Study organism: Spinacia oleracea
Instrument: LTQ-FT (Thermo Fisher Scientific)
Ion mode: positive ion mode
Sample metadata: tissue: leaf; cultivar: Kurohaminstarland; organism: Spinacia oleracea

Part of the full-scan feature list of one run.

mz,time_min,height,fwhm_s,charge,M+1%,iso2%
548.977,15.32,7.7e3,11,-,-,-
384.115,15.38,2.5e4,9,-,-,-
691.036,15.38,1.5e4,13,-,-,-
394.886,15.38,1.1e4,11,-,-,-
368.556,15.38,7.6e3,15,-,-,-
552.831,15.41,1.3e4,23,-,-,-
921.364,15.41,9.3e3,33,-,-,-
614.252,15.45,1.6e4,30,-,-,-
355.150,15.45,1.3e4,7,-,-,-
460.691,15.45,1.0e4,40,-,-,-
502.573,15.45,1.0e4,22,-,-,-
1105.631,15.45,9.6e3,20,-,-,-
350.117,15.48,1.8e4,32,-,-,-
796.305,15.51,7.6e3,7,-,-,-
456.163,15.54,1.3e4,7,-,-,-
391.167,15.54,1.3e4,11,-,-,-
303.794,15.54,1.3e4,5,-,-,-
691.006,15.54,1.1e4,9,-,-,-
789.719,15.54,1.0e4,13,-,-,-
614.228,15.54,9.0e3,11,-,-,-
552.810,15.54,8.9e3,11,-,-,-
637.231,15.54,7.7e3,9,-,-,-
614.234,15.57,1.0e4,11,-,-,-
650.770,15.57,1.0e4,7,-,-,-
394.866,15.57,9.4e3,17,-,-,-
552.801,15.57,9.2e3,9,-,-,-
651.021,15.60,1.3e4,9,-,-,-
394.882,15.60,1.1e4,40,-,-,-
425.254,15.60,1.1e4,11,-,-,-
502.572,15.60,1.1e4,11,-,-,-
249.206,15.60,7.6e3,32,-,-,-
448.229,15.63,1.2e4,7,-,-,-
350.117,15.66,1.9e4,22,-,-,-
516.231,15.66,1.0e4,13,-,-,-
308.001,15.69,8.0e3,9,-,-,-
313.138,15.72,1.6e4,6,-,-,-
691.014,15.72,1.3e4,30,-,-,-
729.210,15.76,3.0e4,11,1,31,-
746.236,15.76,1.9e4,11,1,40,-
711.199,15.76,1.8e4,11,1,23,-
